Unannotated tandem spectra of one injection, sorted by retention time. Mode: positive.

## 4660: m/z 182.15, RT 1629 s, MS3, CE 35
136.0318  18, 165.0482  100

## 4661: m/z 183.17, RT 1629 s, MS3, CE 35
99.3264  2, 135.8542  2, 136.9094  16, 165.7935  100

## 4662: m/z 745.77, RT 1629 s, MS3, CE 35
549.4045  32, 564.1733  22, 573.4235  31, 592.9290  32, 630.7692  19, 651.8091  39, 661.2613  19, 663.8488  27, 672.3503  56, 679.5931  36, 681.5871  60, 688.9503  72, 693.9493  28, 697.0673  24, 707.0208  40, 728.2673  98, 736.8019  100, 737.5051  64

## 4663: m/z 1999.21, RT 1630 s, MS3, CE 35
1858.0210  9, 1861.8643  8, 1869.3757  10, 1875.7747  5, 1911.2495  25, 1919.4431  11, 1922.9954  6, 1941.6599  100, 1947.6467  7, 1956.5413  31, 1960.7126  10, 1967.1697  6, 1974.7012  36, 1982.8784  50, 1985.0110  6, 1986.6262  6, 1993.4939  45, 1996.2830  56

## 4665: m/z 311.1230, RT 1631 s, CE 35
147.8907  4, 164.9142  12, 166.0138  20, 182.0055  88, 183.0652  100, 294.2736  4, 295.2144  15

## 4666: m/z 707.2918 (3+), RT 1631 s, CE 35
695.6504  21, 745.7446  91, 809.8166  36, 874.2974  51, 938.4496  33, 939.2473  40, 1873.8044  26, 1903.5026  100, 1905.4108  28, 1911.2062  50, 1921.6688  24, 1929.7592  21, 1932.3270  20, 1951.7169  40, 1984.9689  24, 1987.3680  32, 1988.8724  57, 1990.7751  27

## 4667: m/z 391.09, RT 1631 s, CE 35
148.9141  100, 166.9378  63, 181.0939  44, 259.7610  7, 260.9440  13, 270.1475  6, 279.0754  74, 359.4306  5, 361.1538  13, 373.0201  46, 376.8765  21, 378.9568  21

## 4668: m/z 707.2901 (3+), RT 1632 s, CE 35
809.7861  15, 874.1164  19, 938.5429  15, 1891.9545  17, 1905.6770  20, 1927.3220  29, 1936.1798  13, 1940.0754  25, 1948.6023  18, 1949.7780  31, 1955.7614  17, 1959.9056  34, 1963.3127  18, 1965.8289  42, 1972.9192  14, 1980.7678  70, 1985.5338  60, 1993.2098  100

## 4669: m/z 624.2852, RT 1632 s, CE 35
265.0431  61, 398.9190  6, 444.1139  24, 458.8436  23, 462.4228  14, 513.1172  17, 532.3961  9, 554.6512  18, 588.4789  65, 589.3018  100, 592.4810  22, 606.0590  18

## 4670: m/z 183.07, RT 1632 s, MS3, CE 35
136.9156  22, 165.0824  7, 165.9620  100

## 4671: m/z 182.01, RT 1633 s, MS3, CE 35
136.0633  19, 164.9767  100

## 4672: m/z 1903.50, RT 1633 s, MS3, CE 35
1066.1063  13, 1732.2705  58, 1787.5442  35, 1810.9398  36, 1846.7245  100, 1856.7749  19, 1860.8010  16, 1863.8771  35, 1873.2097  13, 1876.5082  12, 1878.5773  15, 1883.2203  50, 1884.7814  42, 1889.3864  14, 1892.1134  21, 1898.3641  19, 1900.3230  10, 1901.7074  12

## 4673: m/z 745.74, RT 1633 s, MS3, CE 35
623.5067  24, 629.1855  29, 633.2855  13, 637.3978  35, 646.8745  31, 652.1744  23, 655.3897  13, 663.5667  21, 672.5823  19, 681.6652  100, 686.5312  17, 702.7237  23, 719.7398  27, 727.8851  66, 728.8681  36, 732.4240  16, 736.4844  100, 737.2071  38

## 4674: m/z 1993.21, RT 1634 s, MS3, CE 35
1842.5164  4, 1853.9958  3, 1869.1399  3, 1913.8728  4, 1926.5789  8, 1935.6951  94, 1937.4978  5, 1949.8999  4, 1952.9087  62, 1955.0125  9, 1964.3362  100, 1967.8408  12, 1969.9636  13, 1975.8674  3, 1977.6531  4, 1984.3271  3, 1989.1816  14, 1991.5286  15

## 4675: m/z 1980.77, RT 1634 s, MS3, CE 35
1695.2126  14, 1850.4902  11, 1884.9734  20, 1892.1975  23, 1911.9075  69, 1921.8174  60, 1925.1252  20, 1933.7046  14, 1940.3767  23, 1944.7380  37, 1947.7524  16, 1949.6572  21, 1952.0232  19, 1956.8914  73, 1965.5261  100, 1969.2039  29, 1974.7732  60, 1976.0862  17

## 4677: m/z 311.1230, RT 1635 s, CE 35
136.0542  6, 137.0641  4, 164.9810  22, 166.0531  18, 181.9787  91, 183.0694  100, 294.1757  6, 295.1845  13

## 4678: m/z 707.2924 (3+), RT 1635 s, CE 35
745.4571  68, 746.1052  18, 809.6640  19, 874.2224  31, 938.5715  41, 939.2734  31, 1864.6124  100, 1885.2194  35, 1918.5995  20, 1919.2278  53, 1938.7844  33, 1948.2740  72, 1962.9794  34, 1975.9651  35, 1984.8702  83, 1985.5240  18, 1996.5721  81, 1998.4587  32

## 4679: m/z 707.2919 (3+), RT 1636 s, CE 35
745.3835  6, 746.2681  4, 874.3325  2, 938.7009  3, 1817.0939  13, 1877.3000  10, 1951.5936  4, 1953.2714  3, 1959.8329  3, 1962.6477  4, 1965.1315  9, 1970.2151  6, 1971.3656  3, 1978.6418  100, 1985.5248  6, 1986.7052  6, 1990.8900  10, 1996.1370  54

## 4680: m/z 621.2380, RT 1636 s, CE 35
225.2804  17, 297.0601  84, 311.2207  100, 455.2801  33, 531.2092  22, 547.9393  24, 585.4047  52, 588.4180  80, 602.1172  15, 603.1459  24, 609.1892  99

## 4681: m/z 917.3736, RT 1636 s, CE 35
508.9219  14, 684.1806  100, 725.2781  22, 748.0710  45

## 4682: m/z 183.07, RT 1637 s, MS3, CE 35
136.1377  3, 137.0751  19, 165.1540  8, 166.0432  100

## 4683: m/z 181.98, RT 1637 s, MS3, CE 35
136.0540  13, 164.9513  100

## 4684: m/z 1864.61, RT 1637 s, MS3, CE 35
1505.9121  5, 1737.2859  27, 1753.9225  9, 1763.4790  9, 1775.1168  6, 1801.2035  13, 1814.7504  7, 1820.4149  30, 1822.8257  7, 1828.4891  29, 1830.1567  6, 1830.9980  11, 1834.4188  8, 1844.5814  7, 1851.6379  5, 1858.0908  100, 1862.8500  14, 1864.6267  30

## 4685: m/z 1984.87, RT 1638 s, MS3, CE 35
1775.8933  6, 1872.8032  6, 1878.8416  5, 1885.8796  16, 1905.7292  13, 1913.9915  33, 1921.1748  8, 1924.7725  20, 1929.4519  13, 1936.2041  19, 1940.4998  15, 1946.1755  6, 1947.5872  5, 1951.1580  19, 1969.5525  9, 1977.0305  100, 1980.6343  5, 1982.8630  16

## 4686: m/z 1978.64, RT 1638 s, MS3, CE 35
1749.3391  5, 1783.5422  5, 1835.9827  10, 1869.4768  3, 1880.5627  3, 1905.2893  7, 1917.7332  4, 1921.9595  9, 1924.5447  11, 1932.6523  5, 1941.0085  12, 1950.4951  28, 1956.3877  100, 1959.3167  5, 1963.5618  6, 1968.3281  3, 1970.5120  15, 1973.5615  4

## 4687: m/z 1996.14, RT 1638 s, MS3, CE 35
1800.3296  10, 1857.3843  14, 1876.7698  7, 1899.8079  8, 1903.9917  10, 1910.9207  7, 1912.0105  8, 1913.7239  15, 1938.1379  11, 1942.4873  9, 1946.2771  9, 1947.2815  100, 1952.6438  12, 1963.7246  8, 1967.8784  35, 1970.3230  28, 1976.4045  46, 1984.7634  10

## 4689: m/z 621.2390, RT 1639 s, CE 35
182.1083  11, 292.8489  3, 311.1359  100, 400.8531  3, 455.3588  9, 456.1057  4, 473.1182  3, 474.2253  4, 479.6810  3, 491.3552  6, 518.3950  4, 531.9177  6, 540.5601  4, 542.5604  4, 584.2882  3, 585.2291  4, 602.1837  29, 603.5192  3

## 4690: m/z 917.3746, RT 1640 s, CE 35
311.3588  16, 671.0270  40, 698.4813  20, 729.3817  30, 730.9619  6, 752.5699  11, 881.2692  19, 896.1248  100, 903.1524  14, 908.9645  25

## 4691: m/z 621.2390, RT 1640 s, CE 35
294.7452  9, 311.0474  100, 312.2349  72, 357.0557  6, 438.2459  9, 448.8577  17, 456.3223  14, 474.2717  18, 513.9011  8, 541.3096  29, 562.8268  7, 586.3120  10, 589.2543  20, 594.9370  7, 602.0389  6, 603.2349  10, 604.3327  9, 606.7423  8

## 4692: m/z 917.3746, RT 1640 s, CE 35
800.7676  100

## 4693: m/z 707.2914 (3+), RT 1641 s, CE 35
631.3395  5, 695.3926  5, 745.6069  50, 809.7509  22, 874.0771  14, 938.7457  38, 1008.1772  5, 1906.5946  5, 1911.6498  5, 1954.6671  8, 1958.5189  100, 1964.2528  11, 1966.4602  12, 1977.6774  29, 1990.1390  10, 1992.0719  6, 1996.9191  14, 1999.3488  33

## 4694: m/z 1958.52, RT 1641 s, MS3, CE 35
1746.9512  11, 1851.3975  8, 1873.2166  9, 1878.0088  10, 1890.6370  4, 1913.3904  23, 1914.6592  9, 1921.2327  50, 1923.5945  10, 1928.4802  36, 1929.8108  13, 1941.9031  19, 1943.0151  8, 1945.2786  44, 1948.3801  51, 1949.0667  100, 1952.2512  61, 1953.2141  6

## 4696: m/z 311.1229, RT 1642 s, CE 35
136.0563  4, 165.0439  18, 182.0722  100, 293.1510  2, 294.1820  8

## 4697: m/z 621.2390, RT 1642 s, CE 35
182.0118  9, 311.1932  100, 411.1254  5, 437.8153  2, 455.2148  8, 473.0944  8, 540.4428  3, 541.1678  2, 584.2632  4, 602.2393  11, 603.3550  6

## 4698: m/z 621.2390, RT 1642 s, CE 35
182.0925  3, 311.1316  100, 312.2119  51, 377.3054  4, 412.6784  3, 456.3733  4, 457.2120  8, 473.1952  3, 475.1066  3, 493.0820  4, 498.3879  3, 541.5894  8, 577.1096  5, 586.3541  3, 602.9367  7, 603.6135  8, 604.6406  3, 613.0538  18

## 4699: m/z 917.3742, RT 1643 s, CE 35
311.1215  35, 552.2025  55, 703.0993  37, 704.3263  94, 733.9818  18, 765.0306  82, 901.8675  100, 912.1754  51

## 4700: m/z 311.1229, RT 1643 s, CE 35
135.9813  6, 164.9474  15, 166.0650  11, 167.0230  16, 181.9958  68, 182.9805  59, 184.0794  100, 250.1894  4, 295.2097  8, 296.0960  22

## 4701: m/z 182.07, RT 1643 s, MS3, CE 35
136.0322  17, 164.9526  100

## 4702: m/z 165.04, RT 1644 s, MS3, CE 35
118.9624  16, 123.0621  21, 146.9530  100

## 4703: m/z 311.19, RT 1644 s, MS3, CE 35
136.1179  8, 164.9473  21, 182.0413  100, 293.0309  3, 294.1294  16

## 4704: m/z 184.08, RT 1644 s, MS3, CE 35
135.9705  7, 138.0323  10, 166.2319  11, 167.0584  100

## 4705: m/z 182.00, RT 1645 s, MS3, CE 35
136.0677  12, 165.0127  100

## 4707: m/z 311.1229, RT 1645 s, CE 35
135.9819  4, 164.9834  18, 182.0050  100, 293.2161  3, 294.1513  7

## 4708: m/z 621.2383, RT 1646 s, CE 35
182.1137  11, 196.9650  7, 274.2791  8, 311.2777  100, 312.2447  68, 457.2949  13, 459.4573  6, 474.2216  5, 475.2116  7, 479.2876  2, 533.4844  10, 548.9089  14, 578.3987  14

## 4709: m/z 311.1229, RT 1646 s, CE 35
136.0441  5, 136.9788  2, 138.0720  6, 164.9687  16, 166.1150  15, 167.0668  21, 182.0369  69, 183.0910  63, 184.0985  100, 250.1828  2, 295.0576  8, 296.2115  24

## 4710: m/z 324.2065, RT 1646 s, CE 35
212.1075  2, 268.2527  100

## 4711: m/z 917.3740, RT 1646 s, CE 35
250.2012  18, 672.2259  8, 762.9061  100, 780.2749  21, 815.5422  8, 818.1889  7

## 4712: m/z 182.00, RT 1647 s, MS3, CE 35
135.9521  17, 164.9366  100

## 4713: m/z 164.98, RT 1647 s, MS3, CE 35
119.0047  21, 123.0374  20, 146.9356  100

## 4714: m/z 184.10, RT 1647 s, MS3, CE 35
135.9628  6, 138.0790  9, 166.0544  6, 167.0360  100

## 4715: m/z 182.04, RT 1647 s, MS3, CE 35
135.9558  13, 165.0234  100

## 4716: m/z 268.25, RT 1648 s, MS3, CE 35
212.1527  100, 252.1866  6

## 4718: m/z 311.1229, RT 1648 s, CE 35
136.0272  4, 165.0128  18, 182.0087  100, 248.1205  2, 294.1895  8

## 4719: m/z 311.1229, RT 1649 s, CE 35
136.0142  6, 137.0946  3, 138.0751  3, 164.9886  15, 166.0297  12, 167.0473  17, 182.0297  72, 183.0246  68, 184.0170  100, 295.1210  8, 296.2287  17

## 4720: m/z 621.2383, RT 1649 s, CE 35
182.1019  12, 267.8820  3, 301.1638  5, 308.2075  4, 311.1338  83, 312.2076  89, 313.2440  100, 331.0679  7, 343.2375  6, 398.3681  4, 417.1447  9, 475.1010  3, 493.2247  36, 542.3289  25, 578.4543  9, 592.8257  5, 600.9898  21, 605.3860  53

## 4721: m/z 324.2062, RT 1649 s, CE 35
268.1899  100

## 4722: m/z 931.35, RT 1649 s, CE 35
516.6912  23, 677.4446  63, 785.2848  62, 865.4031  38, 913.8251  100

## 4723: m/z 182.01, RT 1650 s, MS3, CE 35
136.0534  17, 165.0287  100

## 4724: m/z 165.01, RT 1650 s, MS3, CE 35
118.9829  21, 122.9523  21, 146.9889  100

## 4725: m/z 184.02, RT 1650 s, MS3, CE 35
136.1785  6, 137.0443  3, 137.9711  11, 166.0816  8, 167.0276  100

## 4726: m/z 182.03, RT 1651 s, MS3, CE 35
136.0499  18, 165.0500  100

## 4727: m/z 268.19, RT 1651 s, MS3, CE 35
212.0462  100, 252.1683  6

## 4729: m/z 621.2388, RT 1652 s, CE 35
181.9615  5, 267.2418  6, 311.0427  66, 312.1318  100, 313.1345  60, 330.0231  4, 448.4338  6, 474.2294  19, 479.0240  16, 527.2045  3, 534.5576  11, 535.7825  12, 542.2619  8, 564.0412  10, 577.2133  10, 583.5423  4, 605.4429  5, 606.8254  12

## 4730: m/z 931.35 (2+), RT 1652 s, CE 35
902.6057  9, 903.7360  14, 1737.2365  11, 1746.5764  13, 1747.1931  17, 1763.2170  16, 1767.5736  15, 1789.2968  23, 1793.3552  9, 1804.5280  27, 1817.9017  10, 1834.6991  16, 1840.2902  9, 1845.9100  100, 1850.8705  33, 1852.6427  12, 1856.6019  18, 1861.5072  14

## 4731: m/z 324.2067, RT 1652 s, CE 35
268.1194  100

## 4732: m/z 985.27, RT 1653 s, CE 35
522.2626  4, 571.7451  6, 586.8917  8, 673.8870  22, 675.1882  100

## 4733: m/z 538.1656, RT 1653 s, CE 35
182.0327  7, 187.2407  18, 311.1976  93, 312.1512  31, 337.8615  10, 408.1337  18, 409.1589  4, 423.2837  16, 449.3068  29, 456.2796  17, 457.4578  16, 465.1793  12, 479.3897  8, 510.7444  18, 520.2695  23, 521.1843  51, 528.6722  100

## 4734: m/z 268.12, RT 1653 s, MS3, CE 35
212.0664  100, 252.1251  6

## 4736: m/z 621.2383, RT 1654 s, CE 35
182.0431  13, 232.0862  4, 249.0011  3, 256.0300  11, 296.0741  8, 311.2000  100, 312.2203  96, 313.0800  62, 510.4352  28, 559.0075  12, 577.0362  18, 604.8222  20

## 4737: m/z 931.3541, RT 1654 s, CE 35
448.6544  100, 575.5245  49

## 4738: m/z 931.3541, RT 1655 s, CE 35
551.0375  100, 797.8046  41, 845.8823  30

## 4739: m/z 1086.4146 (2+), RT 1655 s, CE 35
1925.3588  4, 1956.7762  6, 1960.7351  3, 1972.5471  100, 1979.0953  6, 1980.1658  5, 1981.4093  3, 1983.7726  3, 1987.0856  2, 1992.2755  33, 1994.3207  8, 1996.2814  17

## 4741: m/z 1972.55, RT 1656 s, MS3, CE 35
1812.2102  9, 1826.9019  11, 1845.4319  4, 1881.8794  3, 1893.4319  3, 1897.8152  4, 1911.4392  100, 1913.1970  4, 1920.7424  33, 1925.2488  18, 1932.2625  9, 1933.8530  25, 1945.8062  5, 1946.7556  48, 1955.3503  3, 1956.4368  15, 1969.0623  15, 1970.8286  4

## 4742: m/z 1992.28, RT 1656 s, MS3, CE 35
1860.3376  55, 1879.3882  100, 1890.4202  8, 1896.2502  26, 1928.9155  3, 1931.0002  58, 1937.7090  5, 1944.4128  5, 1946.8662  29, 1952.5698  5, 1961.2664  3, 1962.5022  57, 1963.9651  3, 1978.3186  30, 1979.2390  29, 1985.0867  8, 1986.4316  17, 1987.3955  3

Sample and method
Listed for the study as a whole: food metagenome, blank sample
Acquired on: LTQ-FT (Thermo Fisher Scientific)
Run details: food: Tofu; organism: food metagenome
Dataset: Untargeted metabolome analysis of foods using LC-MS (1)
